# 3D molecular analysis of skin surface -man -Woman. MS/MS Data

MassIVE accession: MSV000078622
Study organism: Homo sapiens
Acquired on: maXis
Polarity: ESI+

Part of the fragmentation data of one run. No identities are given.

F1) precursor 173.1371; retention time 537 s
    productMz=144.081 intensity=0.79
    productMz=145.712 intensity=1.00

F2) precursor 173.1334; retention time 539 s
    productMz=93.115 intensity=1.00
    productMz=146.099 intensity=0.69

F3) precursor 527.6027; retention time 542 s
    productMz=105.070 intensity=0.28
    productMz=111.118 intensity=0.23
    productMz=118.088 intensity=0.22
    productMz=184.885 intensity=0.23
    productMz=216.963 intensity=0.22
    productMz=226.950 intensity=0.21
    productMz=231.050 intensity=0.25
    productMz=243.948 intensity=0.20
    productMz=255.978 intensity=0.21
    productMz=327.798 intensity=0.22
    productMz=333.195 intensity=0.26
    productMz=341.181 intensity=0.21
    productMz=364.722 intensity=0.23
    productMz=377.751 intensity=0.20
    productMz=457.374 intensity=0.19
    productMz=459.142 intensity=0.27
    productMz=492.652 intensity=0.24
    productMz=516.286 intensity=0.22
    productMz=516.530 intensity=0.23
    productMz=522.520 intensity=0.20
    productMz=525.287 intensity=1.00
    productMz=525.447 intensity=0.31

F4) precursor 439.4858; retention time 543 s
    productMz=135.001 intensity=0.39
    productMz=158.964 intensity=0.35
    productMz=209.264 intensity=0.34
    productMz=285.278 intensity=0.27
    productMz=311.297 intensity=0.34
    productMz=358.958 intensity=0.25
    productMz=361.171 intensity=0.26
    productMz=379.098 intensity=0.47
    productMz=381.364 intensity=0.41
    productMz=382.048 intensity=0.32
    productMz=395.844 intensity=0.32
    productMz=398.230 intensity=0.23
    productMz=426.306 intensity=0.23
    productMz=435.134 intensity=0.43
    productMz=437.238 intensity=1.00

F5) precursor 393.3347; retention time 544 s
    productMz=149.023 intensity=0.73
    productMz=184.884 intensity=0.80
    productMz=191.090 intensity=0.49
    productMz=196.028 intensity=0.45
    productMz=220.004 intensity=0.73
    productMz=278.955 intensity=0.67
    productMz=282.839 intensity=0.56
    productMz=294.877 intensity=0.67
    productMz=298.929 intensity=0.84
    productMz=351.067 intensity=0.60
    productMz=351.854 intensity=0.84
    productMz=377.218 intensity=0.49
    productMz=379.978 intensity=1.00
    productMz=391.170 intensity=0.65
    productMz=391.207 intensity=0.55

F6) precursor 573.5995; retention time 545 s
    productMz=205.117 intensity=0.25
    productMz=226.949 intensity=0.25
    productMz=270.974 intensity=0.21
    productMz=270.997 intensity=0.19
    productMz=284.810 intensity=0.27
    productMz=300.993 intensity=0.23
    productMz=318.180 intensity=0.25
    productMz=320.861 intensity=0.22
    productMz=324.908 intensity=0.18
    productMz=326.887 intensity=0.26
    productMz=368.207 intensity=0.24
    productMz=370.823 intensity=0.20
    productMz=391.021 intensity=0.18
    productMz=435.877 intensity=0.22
    productMz=438.123 intensity=0.20
    productMz=498.898 intensity=0.20
    productMz=522.347 intensity=0.43
    productMz=570.314 intensity=0.20
    productMz=570.461 intensity=0.18
    productMz=571.312 intensity=0.18
    productMz=571.451 intensity=1.00
    productMz=571.550 intensity=0.21

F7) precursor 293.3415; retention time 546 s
    productMz=112.053 intensity=0.20
    productMz=126.004 intensity=0.16
    productMz=140.111 intensity=0.27
    productMz=158.961 intensity=1.00
    productMz=159.966 intensity=0.16
    productMz=160.132 intensity=0.51
    productMz=161.131 intensity=0.21
    productMz=161.149 intensity=0.24
    productMz=187.150 intensity=0.24
    productMz=226.952 intensity=0.23
    productMz=227.002 intensity=0.08
    productMz=273.213 intensity=0.15
    productMz=291.137 intensity=0.24

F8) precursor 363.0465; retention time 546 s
    productMz=103.953 intensity=0.10
    productMz=155.090 intensity=0.16
    productMz=158.964 intensity=0.20
    productMz=181.186 intensity=0.17
    productMz=226.951 intensity=1.00
    productMz=227.009 intensity=0.03
    productMz=227.120 intensity=0.13
    productMz=227.951 intensity=0.14
    productMz=250.019 intensity=0.12
    productMz=296.098 intensity=0.10
    productMz=305.167 intensity=0.12
    productMz=361.049 intensity=0.22
    productMz=361.144 intensity=0.12
    productMz=361.234 intensity=0.17
    productMz=361.261 intensity=0.13

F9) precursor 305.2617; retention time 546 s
    productMz=150.025 intensity=0.94
    productMz=209.111 intensity=1.00
    productMz=275.150 intensity=0.92
    productMz=303.097 intensity=0.75
    productMz=303.147 intensity=0.48
    productMz=303.230 intensity=0.27

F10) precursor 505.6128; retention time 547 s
    productMz=87.907 intensity=0.32
    productMz=101.097 intensity=0.29
    productMz=117.088 intensity=0.27
    productMz=127.147 intensity=0.23
    productMz=141.164 intensity=0.28
    productMz=157.121 intensity=0.29
    productMz=175.137 intensity=0.57
    productMz=193.139 intensity=0.24
    productMz=197.230 intensity=0.24
    productMz=207.143 intensity=0.35
    productMz=240.070 intensity=0.27
    productMz=252.886 intensity=0.29
    productMz=255.271 intensity=0.26
    productMz=256.966 intensity=0.26
    productMz=313.307 intensity=1.00
    productMz=320.860 intensity=0.23
    productMz=320.885 intensity=0.30
    productMz=322.871 intensity=0.23
    productMz=484.267 intensity=0.33
    productMz=502.456 intensity=0.24
    productMz=503.840 intensity=0.36
    productMz=503.911 intensity=0.32

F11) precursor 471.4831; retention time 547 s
    productMz=109.014 intensity=0.11
    productMz=135.003 intensity=0.13
    productMz=197.977 intensity=0.18
    productMz=202.926 intensity=0.17
    productMz=205.979 intensity=0.17
    productMz=226.946 intensity=0.09
    productMz=242.930 intensity=0.19
    productMz=247.297 intensity=0.11
    productMz=252.865 intensity=0.13
    productMz=264.985 intensity=0.12
    productMz=265.877 intensity=0.12
    productMz=265.965 intensity=0.15
    productMz=268.961 intensity=0.08
    productMz=270.003 intensity=0.05
    productMz=270.975 intensity=0.23
    productMz=282.813 intensity=0.06
    productMz=336.917 intensity=0.15
    productMz=365.331 intensity=0.14
    productMz=371.118 intensity=0.07
    productMz=433.306 intensity=0.08
    productMz=466.371 intensity=0.04
    productMz=469.388 intensity=1.00

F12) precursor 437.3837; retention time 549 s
    productMz=164.983 intensity=0.67
    productMz=203.182 intensity=0.53
    productMz=226.949 intensity=0.73
    productMz=232.895 intensity=0.67
    productMz=243.119 intensity=0.75
    productMz=265.848 intensity=0.60
    productMz=270.978 intensity=0.82
    productMz=305.150 intensity=0.58
    productMz=311.926 intensity=0.84
    productMz=320.915 intensity=0.67
    productMz=340.175 intensity=0.75
    productMz=368.983 intensity=0.62
    productMz=384.276 intensity=0.98
    productMz=389.234 intensity=0.58
    productMz=393.338 intensity=0.65
    productMz=398.783 intensity=0.67
    productMz=421.208 intensity=1.00
    productMz=434.318 intensity=0.55
    productMz=434.770 intensity=0.91
    productMz=435.114 intensity=0.56
    productMz=435.251 intensity=0.69
    productMz=435.309 intensity=0.69
